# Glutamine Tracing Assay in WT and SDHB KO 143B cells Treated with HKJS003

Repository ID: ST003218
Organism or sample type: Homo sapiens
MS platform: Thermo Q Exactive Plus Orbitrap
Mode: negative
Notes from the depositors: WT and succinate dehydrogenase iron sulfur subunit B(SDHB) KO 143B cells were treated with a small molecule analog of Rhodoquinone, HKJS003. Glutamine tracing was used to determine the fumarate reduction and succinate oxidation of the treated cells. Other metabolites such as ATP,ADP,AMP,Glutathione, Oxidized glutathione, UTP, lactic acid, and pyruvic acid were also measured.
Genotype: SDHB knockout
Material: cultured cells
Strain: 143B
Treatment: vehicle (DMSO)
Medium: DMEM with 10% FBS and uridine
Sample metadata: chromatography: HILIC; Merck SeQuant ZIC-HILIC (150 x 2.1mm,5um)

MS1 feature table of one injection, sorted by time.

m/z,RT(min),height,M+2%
296.127,4.92,7.8e4,-
141.020,4.92,7.6e4,-
108.032,4.92,7.6e4,-
246.100,4.92,7.2e4,-
226.084,4.92,7.0e4,-
214.109,4.92,6.5e4,-
240.100,4.92,6.4e4,-
140.034,4.92,6.3e4,-
254.105,4.92,6.3e4,-
222.078,4.92,6.2e4,-
96.044,4.92,6.1e4,-
140.071,4.92,6.1e4,-
268.095,4.92,6.0e4,-
326.125,4.92,5.9e4,-
227.093,4.92,5.9e4,-
391.126,4.92,5.9e4,-
271.095,4.92,5.8e4,-
231.088,4.92,5.8e4,-
495.118,4.92,5.7e4,-
259.095,4.92,5.5e4,-
238.073,4.92,5.3e4,-
229.073,4.92,5.1e4,-
244.120,4.92,5.1e4,-
234.099,4.92,5.1e4,-
256.095,4.92,5.0e4,-
238.085,4.92,5.0e4,-
227.068,4.92,4.9e4,-
583.270,4.92,2.1e5,-
133.991,4.94,3.6e5,-
204.064,4.94,1.8e5,-
556.242,4.94,1.3e5,-
245.067,4.94,9.0e4,-
280.043,4.94,8.7e4,-
452.106,4.94,7.0e4,-
173.118,4.96,5.9e4,-
187.098,4.96,5.7e4,-
142.050,4.99,1.2e5,-
180.033,4.99,5.6e4,-
244.059,4.99,5.3e4,-
338.037,5.04,9.2e4,-
144.110,5.04,5.5e4,-
305.037,5.06,8.1e4,-
222.044,5.06,5.2e4,-
249.049,5.08,1.3e5,-
76.003,5.11,2.8e5,-
117.020,5.11,1.4e5,-
115.014,5.11,1.3e5,-
100.998,5.11,1.3e5,-
137.046,5.11,9.5e4,-
115.029,5.11,8.4e4,-
123.030,5.11,7.7e4,-
97.003,5.11,7.1e4,-
94.040,5.11,6.8e4,-
222.078,5.11,6.4e4,-
160.070,5.11,6.1e4,-
159.102,5.11,6.0e4,-
126.019,5.11,5.6e4,-
73.016,5.11,5.2e4,-
149.082,5.11,5.1e4,-
125.071,5.11,4.9e4,-
161.064,5.11,4.9e4,-
92.033,5.13,2.3e5,-
292.140,5.13,8.3e4,-
145.086,5.13,5.2e4,-
89.017,5.18,1.7e5,-
150.001,5.18,7.4e4,-
194.939,5.18,7.2e4,-
173.957,5.18,5.6e4,-
162.959,5.20,1.7e5,-
89.032,5.20,1.5e5,-
192.997,5.20,1.4e5,-
228.932,5.20,9.5e4,-
189.057,5.20,8.0e4,-
178.902,5.20,7.0e4,-
287.990,5.20,6.3e4,-
136.051,5.23,3.9e5,-
91.039,5.23,2.6e5,-
270.976,5.23,2.1e5,-
115.020,5.23,1.8e5,-
221.012,5.23,1.0e5,-
122.966,5.23,9.1e4,-
206.163,5.23,6.8e4,-
244.906,5.23,6.5e4,-
108.032,5.23,4.9e4,-
81.044,5.25,3.6e5,-
288.986,5.25,2.3e5,-
71.012,5.25,2.1e5,-
194.905,5.25,2.1e5,-
206.046,5.25,7.4e4,-
148.062,5.25,5.4e4,-
180.077,5.25,5.4e4,-
157.126,5.25,5.2e4,-
180.989,5.28,6.9e4,-
269.979,5.28,6.8e4,-
97.110,5.28,6.2e4,-
79.029,5.28,5.7e4,-
204.913,5.28,5.5e4,-
192.001,5.28,5.0e4,-
89.018,5.30,2.4e5,-
140.034,5.30,5.1e4,-
